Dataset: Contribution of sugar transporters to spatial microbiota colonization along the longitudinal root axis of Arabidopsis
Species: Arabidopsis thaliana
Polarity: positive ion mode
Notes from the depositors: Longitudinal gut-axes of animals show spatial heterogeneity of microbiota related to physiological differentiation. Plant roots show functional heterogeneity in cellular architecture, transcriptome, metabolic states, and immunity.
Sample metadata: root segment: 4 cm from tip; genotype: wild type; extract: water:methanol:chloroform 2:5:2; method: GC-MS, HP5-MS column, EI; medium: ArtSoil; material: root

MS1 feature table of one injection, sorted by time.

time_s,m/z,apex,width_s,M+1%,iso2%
405,67.056,5.3e3,2,-,-
405,332.089,5.1e3,1,23,14
405,94.068,4.7e3,1,-,-
405,69.071,4.5e3,2,-,-
405,96.087,4.2e3,1,-,-
405,126.096,4.2e3,1,-,-
405,221.092,3.6e3,2,-,-
405,122.102,3.3e3,2,-,-
405,111.108,3.3e3,1,-,-
405,103.075,3.3e3,1,-,-
405,97.093,1.5e4,2,-,-
405,154.128,1.4e4,1,13,2
405,139.140,1.2e4,1,12,-
405,124.116,9.7e3,1,10,-
405,82.069,9.2e3,2,-,-
405,169.152,7.5e3,2,14,-
405,81.072,5.3e3,1,-,-
405,204.095,4.0e3,2,-,-
405,87.070,3.8e3,2,-,-
405,141.119,3.3e3,2,-,-
405,95.086,3.0e3,2,-,-
408,325.124,1.1e4,1,32,21
408,265.030,6.5e3,1,-,-
408,207.040,6.3e3,2,-,-
408,248.997,4.1e3,1,24,-
409,228.073,3.5e3,1,20,-
409,124.116,9.4e3,2,9,-
409,111.109,3.0e3,2,-,-
409,97.092,1.4e4,2,9,-
409,154.128,1.3e4,2,12,-
409,83.088,1.3e4,2,11,-
409,139.140,1.1e4,2,-,-
409,82.069,9.9e3,1,-,-
409,169.151,7.2e3,2,14,-
409,67.056,5.3e3,2,-,-
409,81.071,5.2e3,2,-,-
409,126.095,4.4e3,2,-,-
409,69.071,4.1e3,2,-,-
409,87.070,4.0e3,2,-,-
409,94.069,3.8e3,2,-,-
